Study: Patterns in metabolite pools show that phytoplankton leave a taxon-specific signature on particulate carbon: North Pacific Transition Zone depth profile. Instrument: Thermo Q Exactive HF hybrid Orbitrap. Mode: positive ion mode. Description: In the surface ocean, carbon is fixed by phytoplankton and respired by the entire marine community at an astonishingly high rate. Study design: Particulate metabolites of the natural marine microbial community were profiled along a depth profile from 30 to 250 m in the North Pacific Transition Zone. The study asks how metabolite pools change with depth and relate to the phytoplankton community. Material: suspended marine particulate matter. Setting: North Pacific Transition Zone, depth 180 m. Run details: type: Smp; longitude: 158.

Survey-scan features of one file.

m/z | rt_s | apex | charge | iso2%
165.008 | 202 | 1.9e5 | - | -
277.890 | 202 | 1.8e5 | - | -
144.982 | 203 | 1.6e7 | 1 | 43
233.915 | 203 | 7.6e6 | 1 | 89
353.936 | 203 | 2.4e6 | 1 | 44
237.911 | 203 | 1.6e6 | 1 | -
324.846 | 203 | 1.4e6 | 1 | 43
322.848 | 203 | 9.9e5 | 1 | -
400.244 | 203 | 4.9e5 | - | -
442.869 | 203 | 3.2e5 | - | -
103.956 | 203 | 3.1e5 | - | -
219.899 | 203 | 1.7e5 | - | -
284.149 | 206 | 1.9e5 | - | -
250.988 | 214 | 5.0e6 | - | -
171.084 | 222 | 1.1e7 | 1 | -
153.074 | 222 | 6.6e6 | 1 | -
172.088 | 222 | 8.1e5 | 1 | -
150.113 | 222 | 5.9e5 | 1 | -
154.077 | 222 | 5.2e5 | - | -
170.100 | 222 | 3.3e5 | - | -
125.079 | 222 | 2.3e5 | - | -
265.004 | 223 | 5.5e5 | - | -
365.207 | 224 | 1.6e5 | - | -
139.050 | 227 | 2.4e5 | - | -
111.092 | 228 | 4.7e5 | - | -
315.301 | 228 | 1.6e5 | 1 | -
121.040 | 229 | 2.8e5 | - | -
282.279 | 231 | 3.5e5 | - | -
181.127 | 234 | 2.8e5 | - | -
88.076 | 240 | 5.7e5 | - | -
188.958 | 254 | 4.7e5 | - | -
312.041 | 258 | 9.6e5 | - | -
190.957 | 259 | 4.3e5 | - | -
270.134 | 263 | 1.8e5 | - | -
124.040 | 264 | 1.6e5 | - | -
273.089 | 272 | 3.9e5 | 1 | -
268.104 | 273 | 6.1e5 | 1 | -
292.014 | 275 | 3.7e5 | - | -
268.014 | 278 | 5.5e5 | - | -
136.062 | 287 | 1.8e6 | 1 | -
105.954 | 295 | 1.7e5 | - | -
146.980 | 296 | 8.4e6 | 1 | -
145.986 | 296 | 8.0e5 | - | -
234.918 | 296 | 6.5e5 | - | -
165.008 | 296 | 2.8e5 | - | -
411.780 | 296 | 2.2e5 | - | -
328.842 | 296 | 1.8e5 | - | -
103.956 | 297 | 3.5e5 | - | -
130.967 | 297 | 2.0e5 | - | -
194.886 | 297 | 3.3e5 | - | -
219.899 | 297 | 2.7e5 | - | -
221.897 | 297 | 2.2e5 | - | -
279.890 | 298 | 2.4e5 | - | -
144.982 | 299 | 1.9e7 | - | -
233.915 | 299 | 1.1e7 | - | -
235.913 | 299 | 1.0e7 | 1 | 22
324.846 | 299 | 2.7e6 | 1 | 42
322.848 | 299 | 1.9e6 | 1 | -
413.778 | 299 | 3.8e5 | - | -
192.888 | 299 | 3.7e5 | - | -
444.867 | 299 | 3.6e5 | - | -
277.890 | 299 | 2.1e5 | - | -
353.936 | 300 | 2.8e6 | 1 | 42
442.869 | 300 | 3.8e5 | - | -
92.037 | 300 | 3.6e5 | - | -
415.777 | 300 | 2.4e5 | - | -
83.061 | 306 | 9.7e6 | 1 | -
550.709 | 309 | 1.8e5 | - | -
193.134 | 314 | 1.6e5 | - | -
195.081 | 317 | 2.5e5 | - | -
530.143 | 323 | 2.2e5 | - | -
116.144 | 324 | 2.6e6 | - | -
154.053 | 324 | 4.9e5 | - | -
444.271 | 324 | 3.6e5 | - | -
319.055 | 324 | 1.7e5 | - | -
95.024 | 325 | 1.9e5 | - | -
94.066 | 333 | 2.4e5 | - | -
138.055 | 335 | 1.5e7 | - | -
139.058 | 337 | 1.2e6 | 1 | -
181.102 | 345 | 6.5e5 | 1 | -
134.090 | 345 | 1.8e5 | - | -
118.123 | 346 | 2.9e5 | - | -
84.064 | 353 | 4.6e5 | - | -
117.147 | 353 | 2.2e5 | - | -
181.170 | 357 | 1.9e5 | - | -
166.086 | 358 | 4.5e5 | - | -
120.081 | 359 | 2.9e5 | - | -
130.159 | 362 | 4.6e5 | 1 | -
137.046 | 362 | 2.9e5 | - | -
174.137 | 366 | 2.5e5 | - | -
338.342 | 373 | 4.5e5 | - | -
125.082 | 386 | 6.4e5 | - | -
96.064 | 386 | 4.5e5 | - | -
125.071 | 387 | 9.4e5 | - | -
136.087 | 387 | 2.7e5 | - | -
239.139 | 397 | 6.1e5 | - | -
112.051 | 397 | 1.6e6 | 1 | -
276.196 | 397 | 2.7e5 | - | -
228.098 | 398 | 2.8e5 | - | -
63.064 | 398 | 2.4e5 | - | -
